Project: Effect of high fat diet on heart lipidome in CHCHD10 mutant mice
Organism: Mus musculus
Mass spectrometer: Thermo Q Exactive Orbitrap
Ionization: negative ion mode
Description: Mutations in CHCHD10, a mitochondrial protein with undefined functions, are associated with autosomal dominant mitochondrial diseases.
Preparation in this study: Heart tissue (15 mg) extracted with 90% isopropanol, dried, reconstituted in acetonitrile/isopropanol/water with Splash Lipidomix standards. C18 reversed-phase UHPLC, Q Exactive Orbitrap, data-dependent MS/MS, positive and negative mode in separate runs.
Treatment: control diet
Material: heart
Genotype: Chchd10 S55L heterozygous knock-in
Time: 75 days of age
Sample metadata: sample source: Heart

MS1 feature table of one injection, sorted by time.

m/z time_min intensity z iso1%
1418.9166 22.58 1.1e5 - -
361.9941 22.60 4.5e5 - -
362.2450 22.60 4.3e5 - -
1447.7199 22.60 4.3e5 - -
1448.2059 22.60 3.8e5 - -
1449.4281 22.60 2.3e5 1 67
1447.5569 22.60 1.7e5 - -
710.4711 22.60 1.3e5 1 72
361.8726 22.60 1.2e5 - -
1546.8786 22.60 1.1e5 1 84
1390.8830 22.60 1.1e5 - -
1105.1897 22.62 5.1e5 2 94
1446.5270 22.62 1.4e5 - -
1459.9600 22.62 8.6e4 - -
289.0563 22.62 8.0e4 - -
225.0398 22.62 6.7e4 - -
362.1189 22.64 1.1e5 - -
1432.9372 22.64 1.1e5 - -
725.4856 22.64 8.0e4 - -
1118.6962 22.66 1.3e5 - -
736.4866 22.68 5.5e5 2 60
748.4852 22.68 1.9e5 2 87
1409.9561 22.68 1.6e5 1 90
720.6511 22.68 1.5e5 1 39
1476.1769 22.68 1.1e5 - -
1531.9189 22.68 9.0e4 - -
849.4684 22.68 8.6e4 - -
726.6613 22.68 8.6e4 - -
632.9378 22.68 8.6e4 - -
368.4977 22.68 8.4e4 - -
368.7484 22.68 7.4e4 - -
918.7163 22.68 7.3e4 - -
1033.8009 22.68 6.7e4 - -
1418.9319 22.68 6.5e4 - -
682.6352 22.70 2.5e5 1 52
831.8171 22.72 9.1e4 1 55
684.6066 22.73 3.4e5 1 53
648.6255 22.73 2.9e5 1 32
699.6164 22.73 7.6e4 - -
857.4739 22.73 6.2e4 - -
